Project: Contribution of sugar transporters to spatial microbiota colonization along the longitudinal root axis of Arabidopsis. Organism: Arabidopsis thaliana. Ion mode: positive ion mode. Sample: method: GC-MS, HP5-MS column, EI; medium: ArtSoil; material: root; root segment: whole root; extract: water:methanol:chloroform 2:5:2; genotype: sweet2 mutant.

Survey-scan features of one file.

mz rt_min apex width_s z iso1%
188.1 14.91 5.2e3 3 - -
115.0 14.91 5.0e3 2 - -
302.1 14.91 5.0e3 2 - -
262.1 14.91 4.6e3 2 - -
342.1 14.91 4.3e3 2 - -
332.1 14.91 4.2e3 2 - -
114.0 14.91 3.9e3 2 - -
187.0 14.91 3.9e3 2 - -
333.1 14.91 3.8e3 2 - -
304.1 14.91 3.7e3 2 - -
97.0 14.91 3.7e3 3 - -
174.0 14.91 3.5e3 3 - -
364.1 14.91 3.3e3 2 - -
210.1 14.91 3.2e3 2 - -
113.0 14.91 3.2e3 2 - -
88.1 14.91 3.1e3 2 - -
209.0 14.91 2.8e3 2 - -
228.1 14.91 2.7e3 2 - -
344.1 14.91 4.6e3 2 1 38
464.2 14.91 3.3e3 2 1 41
276.1 14.91 2.8e3 2 - -
202.1 14.92 8.0e3 3 - -
328.1 14.92 3.7e3 3 - -
100.1 14.95 2.1e4 2 - -
179.1 14.95 1.7e4 2 - -
354.2 14.95 1.0e4 2 - -
382.2 14.95 7.4e3 2 1 31
355.2 14.95 5.3e3 2 - -
180.1 14.95 5.0e3 2 - -
356.1 14.95 2.5e3 2 - -
265.1 14.95 4.1e3 2 1 29
245.1 14.97 4.5e3 3 - -
390.1 14.97 2.6e3 2 1 42
299.2 14.97 1.0e4 2 1 26
244.1 15.01 1.2e4 2 - -
117.0 15.01 1.1e4 2 - -
331.1 15.01 3.4e3 3 - -
204.1 15.02 8.7e3 3 - -
129.0 15.02 6.8e3 2 - -
189.0 15.02 5.9e3 3 - -
305.1 15.02 4.4e3 3 - -
229.1 15.02 4.1e3 2 - -
277.1 15.02 3.9e3 2 1 31
345.1 15.02 3.0e3 2 - -
103.0 15.02 1.4e4 2 - -
307.1 15.02 1.0e4 2 1 31
157.0 15.02 7.1e3 2 - -
191.1 15.02 6.1e3 2 - -
231.1 15.02 3.1e3 3 - -
363.1 15.06 2.9e3 1 - -
188.0 15.07 5.4e3 2 - -
160.0 15.08 4.8e3 2 - -
304.1 15.09 6.4e3 2 - -
305.1 15.09 4.4e3 3 - -
143.0 15.09 4.0e3 3 - -
142.0 15.09 4.0e3 3 - -
89.0 15.09 3.2e3 4 - -
359.1 15.10 1.3e4 2 - -
133.0 15.10 1.3e4 3 - -
345.1 15.10 1.1e4 2 1 34
259.1 15.10 8.2e3 2 - -
361.1 15.10 7.8e3 2 1 33
449.2 15.10 7.5e3 2 - -
215.1 15.10 7.4e3 2 - -
303.1 15.10 6.5e3 2 - -
260.0 15.10 5.2e3 2 - -
360.1 15.10 5.2e3 2 - -
257.0 15.10 4.1e3 2 - -
258.1 15.10 4.1e3 2 - -
419.2 15.10 3.7e3 2 1 41
331.1 15.10 7.5e3 2 - -
450.2 15.10 4.5e3 2 - -
169.0 15.10 2.9e3 2 - -
157.0 15.10 2.8e3 5 - -
306.1 15.10 2.7e3 3 - -
103.0 15.11 1.0e4 2 - -
243.1 15.11 4.4e3 2 - -
451.2 15.11 3.6e3 2 1 48
217.1 15.11 2.2e4 2 - -
204.1 15.11 1.4e4 3 - -
191.1 15.11 1.2e4 2 1 22
218.1 15.11 1.0e4 2 - -
129.0 15.11 7.6e3 2 - -
291.1 15.11 4.6e3 2 - -
319.1 15.11 4.4e3 4 - -
435.2 15.11 2.7e3 1 1 41
203.0 15.11 2.7e3 2 - -
399.0 15.13 5.4e3 2 1 40
145.0 15.13 2.8e3 3 - -
295.1 15.13 9.2e3 2 1 34
326.9 15.13 9.2e3 2 1 32
461.0 15.13 8.2e3 2 1 38
416.0 15.13 8.2e3 2 - -
267.0 15.13 8.1e3 2 1 30
401.0 15.13 7.5e3 2 1 33
324.9 15.13 6.0e3 2 - -
156.0 15.13 5.5e3 2 - -
265.0 15.13 4.7e3 2 1 30
459.0 15.13 3.5e3 2 1 46
279.0 15.13 2.8e3 2 - -
533.0 15.13 2.8e3 2 - -
325.9 15.13 2.5e3 2 - -
415.0 15.13 1.6e4 2 - -
505.1 15.13 1.4e4 2 1 35
475.0 15.13 5.5e3 2 1 44
417.0 15.13 4.9e3 2 1 39
369.1 15.13 2.9e3 2 - -
463.0 15.13 2.8e3 2 - -
169.0 15.17 3.4e3 2 - -
243.1 15.17 3.5e3 2 - -
170.0 15.17 2.5e3 2 - -
361.2 15.17 1.0e4 2 - -
362.1 15.17 4.4e3 2 1 37
319.1 15.17 3.0e3 3 - -
271.1 15.17 2.8e3 2 - -
156.0 15.26 2.5e3 2 - -
246.1 15.28 4.0e3 2 - -
292.1 15.32 9.4e3 3 - -
333.1 15.33 8.7e3 2 - -
334.1 15.33 3.6e3 3 - -
99.0 15.33 2.5e3 3 - -
203.1 15.33 2.3e4 2 - -
361.2 15.33 2.0e4 2 1 35
169.0 15.33 1.4e4 2 - -
157.0 15.33 1.3e4 2 1 20
221.1 15.33 1.2e4 2 1 24
130.0 15.33 9.5e3 2 - -
332.1 15.33 7.0e3 2 - -
230.1 15.33 5.4e3 2 - -
177.0 15.33 4.8e3 2 1 18
161.1 15.33 4.7e3 2 - -
170.0 15.33 4.5e3 2 - -
293.1 15.33 4.2e3 3 - -
135.0 15.33 4.0e3 2 - -
115.0 15.33 3.8e3 2 - -
173.0 15.33 2.9e3 2 - -
102.0 15.33 2.8e3 2 - -
231.1 15.34 2.5e4 2 1 26
243.1 15.34 1.9e4 2 1 27
131.0 15.34 1.9e4 2 - -
319.1 15.34 1.8e4 2 1 32
291.1 15.34 1.8e4 2 - -
190.1 15.34 1.6e4 2 - -
345.1 15.34 1.6e4 2 1 29
143.0 15.34 1.3e4 2 1 18
317.1 15.34 1.1e4 2 - -
306.1 15.34 1.1e4 2 - -
271.1 15.34 9.8e3 2 1 28
233.1 15.34 8.3e3 2 1 23
101.0 15.34 7.9e3 2 - -
229.1 15.34 7.7e3 2 - -
89.0 15.34 6.3e3 2 - -
245.1 15.34 6.2e3 2 - -
331.1 15.34 6.1e3 2 - -
116.0 15.34 6.0e3 2 - -
347.1 15.34 5.8e3 2 1 26
307.1 15.34 5.3e3 2 1 24
113.0 15.34 5.1e3 2 - -
145.0 15.34 5.0e3 2 - -
163.0 15.34 4.9e3 2 1 17
175.0 15.34 4.9e3 2 - -
265.1 15.34 4.9e3 2 - -
393.1 15.34 4.8e3 2 1 40
303.1 15.34 4.8e3 2 - -
215.0 15.34 4.7e3 2 - -
318.1 15.34 4.6e3 2 - -
155.0 15.34 4.5e3 2 - -
142.0 15.34 3.8e3 3 - -
81.0 15.34 3.8e3 2 - -
132.0 15.34 3.5e3 3 - -
171.0 15.34 3.4e3 2 - -
242.0 15.34 3.4e3 2 - -
279.1 15.34 3.2e3 2 1 28
257.0 15.34 3.0e3 2 - -
435.2 15.34 2.0e4 2 1 39
304.1 15.34 2.6e3 2 - -
247.1 15.39 2.9e3 2 - -
291.1 15.39 6.9e3 2 - -
201.0 15.39 3.6e3 6 - -
348.2 15.44 3.2e3 2 - -
175.1 15.44 3.1e3 2 1 20
161.1 15.44 2.7e3 2 - -
237.1 15.44 6.1e3 2 1 23
333.2 15.44 3.6e3 2 1 27
211.0 15.47 2.7e3 2 1 25
332.1 15.48 2.9e3 2 - -
447.2 15.49 3.3e3 2 1 47
311.2 15.50 2.6e3 2 1 33
230.1 15.52 3.9e3 4 - -
161.1 15.52 8.3e3 2 - -
117.0 15.53 1.9e4 3 1 16
116.0 15.53 1.2e4 2 - -
156.1 15.53 7.5e3 2 - -
247.1 15.53 6.9e3 2 1 23
101.0 15.53 4.8e3 3 - -
115.0 15.53 2.8e3 3 - -
109.0 15.53 2.8e3 2 - -
128.1 15.53 5.5e3 2 - -
271.1 15.53 3.9e3 2 - -
272.1 15.53 3.6e3 2 - -
274.1 15.53 3.4e3 2 - -
463.2 15.53 2.9e3 2 1 31
158.0 15.53 2.7e3 3 - -
160.1 15.54 3.4e3 2 - -
346.1 15.54 2.7e3 3 - -
286.2 15.54 1.3e4 2 1 30
190.0 15.55 5.6e3 2 - -
148.1 15.55 2.1e4 3 - -
149.0 15.55 1.3e4 3 1 13
133.0 15.55 1.2e4 3 - -
157.0 15.55 1.2e4 3 - -
231.1 15.55 3.7e3 4 - -
169.0 15.55 2.6e3 3 - -
189.0 15.55 2.1e4 2 - -
307.1 15.55 1.9e4 2 1 28
277.1 15.55 1.9e4 2 1 31
359.1 15.55 1.7e4 2 1 34
433.2 15.55 1.6e4 2 1 36
129.0 15.55 1.4e4 3 - -
191.1 15.55 1.4e4 3 1 20
435.2 15.55 1.1e4 2 1 40
331.1 15.55 9.9e3 2 1 35
143.0 15.55 8.9e3 2 - -
291.1 15.55 6.4e3 2 - -
345.1 15.55 5.4e3 2 - -
102.0 15.55 4.2e3 3 - -
406.2 15.55 3.4e3 2 - -
407.1 15.55 2.6e3 2 - -
229.1 15.56 1.0e4 2 - -
245.1 15.56 5.4e3 2 - -
423.2 15.56 4.3e3 2 - -
220.0 15.56 4.1e3 2 - -
405.1 15.56 2.8e3 2 - -
379.1 15.56 2.6e3 2 1 39
297.1 15.57 5.0e3 3 1 27
221.1 15.58 1.6e4 3 - -
295.1 15.58 7.7e3 3 1 33
281.0 15.58 6.2e3 2 - -
222.0 15.58 4.8e3 3 - -
369.1 15.58 3.7e3 1 1 38
223.0 15.59 2.5e3 3 1 23
140.0 15.60 3.4e3 2 - -
246.1 15.61 3.5e3 1 - -
173.1 15.63 9.9e3 2 - -
213.1 15.63 8.7e3 2 1 22
195.1 15.63 6.6e3 2 - -
126.0 15.63 5.6e3 2 - -
255.1 15.63 5.0e3 2 - -
91.0 15.63 4.7e3 2 - -
68.1 15.63 4.7e3 2 - -
86.1 15.63 4.6e3 2 - -
87.0 15.63 4.6e3 2 - -
139.1 15.63 3.7e3 2 - -
141.0 15.63 2.7e3 2 - -
167.1 15.63 2.5e3 2 - -
81.1 15.63 2.5e4 2 - -
98.1 15.63 2.4e4 2 - -
143.0 15.63 2.4e4 2 - -
134.0 15.63 2.2e4 2 - -
229.1 15.63 2.0e4 2 - -
171.1 15.63 1.9e4 2 - -
67.1 15.63 1.8e4 2 - -
257.2 15.63 1.8e4 2 1 26
72.1 15.63 1.7e4 2 - -
111.1 15.63 1.6e4 2 - -
61.0 15.63 1.5e4 2 1 8
105.0 15.63 1.5e4 2 1 15
84.1 15.63 1.4e4 2 - -
71.1 15.63 1.4e4 2 - -
299.2 15.63 1.3e4 2 1 26
109.1 15.63 1.3e4 2 - -
89.1 15.63 1.2e4 2 - -
227.1 15.63 1.2e4 2 1 24
99.1 15.63 1.1e4 2 - -
85.1 15.63 1.1e4 2 - -
215.1 15.63 1.1e4 2 - -
188.1 15.63 1.0e4 2 - -
70.1 15.63 1.0e4 2 - -
112.1 15.63 9.6e3 2 - -
283.2 15.63 8.7e3 2 1 24
199.1 15.63 8.4e3 2 1 23
135.1 15.63 8.3e3 2 1 15
157.0 15.63 7.9e3 2 - -
241.2 15.63 7.7e3 2 1 27
93.1 15.63 7.7e3 2 - -
101.0 15.63 7.1e3 2 - -
115.0 15.63 6.5e3 2 - -
216.1 15.63 6.4e3 2 - -
174.1 15.63 6.3e3 2 - -
121.1 15.63 6.2e3 2 1 16
230.1 15.63 6.1e3 2 - -
125.1 15.63 6.1e3 2 - -
327.3 15.63 5.9e3 2 - -
96.1 15.63 5.8e3 2 - -
107.0 15.63 5.7e3 2 - -
82.1 15.63 5.6e3 2 - -
123.1 15.63 4.9e3 2 - -
182.1 15.63 4.3e3 2 - -
311.2 15.63 4.2e3 2 - -
272.2 15.63 4.2e3 2 - -
155.0 15.63 3.9e3 2 - -
113.1 15.63 3.7e3 2 - -
209.1 15.63 3.3e3 2 - -
110.0 15.63 3.3e3 2 - -
231.1 15.63 2.8e3 2 - -
88.0 15.63 2.8e3 2 - -
168.1 15.63 2.6e3 2 - -
196.1 15.63 2.5e3 1 - -
80.0 15.63 2.5e3 4 - -
172.0 15.64 5.6e3 2 - -
154.1 15.64 5.3e3 2 - -
153.0 15.64 3.3e3 2 - -
362.1 15.64 2.9e3 2 - -
361.1 15.64 6.3e3 2 - -
169.0 15.64 3.3e3 2 - -
331.1 15.64 3.0e3 3 - -
282.1 15.70 6.7e3 2 1 25
277.1 15.70 3.2e3 2 - -
205.1 15.70 9.3e3 2 - -
359.1 15.70 3.0e3 2 1 36
238.1 15.70 2.8e3 2 - -
169.1 15.70 2.5e3 2 - -
333.1 15.71 1.4e4 2 1 31
292.1 15.71 1.4e4 2 1 33
305.1 15.71 1.1e4 2 1 34
319.1 15.71 1.1e4 2 1 30
307.1 15.71 3.8e3 2 1 30
219.1 15.71 2.7e3 4 - -
318.1 15.72 3.0e3 2 - -
201.1 15.72 2.8e3 2 - -
144.0 15.73 2.5e3 2 - -
264.0 15.73 5.6e3 2 - -
234.0 15.74 8.9e3 2 1 22
206.0 15.74 4.1e3 3 - -
204.1 15.74 1.1e4 3 - -
143.0 15.79 3.8e3 2 - -
116.0 15.79 3.2e3 2 - -
144.0 15.79 3.3e3 2 - -
102.0 15.85 3.0e3 3 - -
289.2 15.87 6.3e3 2 1 27
200.1 15.87 4.0e3 3 - -
156.1 15.88 1.4e4 2 1 21
354.1 15.88 1.2e4 2 1 35
155.0 15.88 7.0e3 1 - -
128.0 15.88 4.7e3 2 - -
292.1 15.92 3.1e3 2 - -
333.1 15.93 7.7e3 2 1 35
74.1 15.94 1.5e4 3 - -
102.0 15.94 3.9e3 3 - -
245.1 15.94 2.9e3 4 - -
116.1 15.94 8.8e3 3 - -
171.0 15.94 8.8e3 3 - -
186.0 15.94 4.5e3 3 - -
157.0 15.94 3.5e3 3 - -
143.0 15.94 3.1e3 4 - -
285.1 15.94 3.0e3 3 - -
359.1 15.94 2.2e4 2 1 35
374.2 15.94 1.9e4 2 1 35
101.0 15.94 1.1e4 3 - -
173.0 15.94 9.7e3 3 - -
117.0 15.94 8.9e3 3 - -
133.0 15.94 8.5e3 3 - -
188.1 15.94 7.8e3 3 - -
244.1 15.94 7.2e3 2 - -
174.0 15.94 6.4e3 3 - -
72.0 15.94 6.0e3 3 - -
115.0 15.94 5.4e3 3 - -
132.0 15.94 5.3e3 3 - -
187.1 15.94 4.0e3 3 - -
175.0 15.94 3.8e3 3 - -
158.0 15.94 3.0e3 3 - -
70.0 15.94 3.0e3 4 - -
231.1 15.94 2.5e3 2 - -
172.0 15.95 6.7e3 2 - -
242.0 15.95 4.7e3 3 - -
99.0 15.95 4.6e3 3 - -
230.1 15.95 2.9e3 3 - -
201.0 15.95 2.7e3 3 - -
331.1 15.95 3.6e3 3 - -
84.0 16.00 2.8e3 6 - -
129.0 16.00 1.1e4 2 - -
227.0 16.00 5.9e3 2 1 26
257.1 16.00 3.4e3 2 - -
158.0 16.00 2.8e3 2 - -
232.1 16.00 2.6e3 2 - -
243.1 16.00 2.5e4 2 - -
202.0 16.00 3.8e3 2 - -
213.0 16.00 2.9e3 2 - -
233.0 16.00 2.6e3 2 - -
383.1 16.01 5.5e3 2 1 37
187.0 16.02 1.2e4 2 - -
299.1 16.02 3.1e3 2 - -
146.0 16.05 5.6e3 2 - -
308.1 16.05 1.6e4 2 1 28
338.1 16.06 3.3e3 2 1 31
323.1 16.07 2.9e3 1 1 37
249.0 16.07 2.5e3 2 1 29
205.1 16.09 6.5e3 6 - -
103.0 16.10 6.2e3 8 - -
217.1 16.10 1.9e4 8 - -
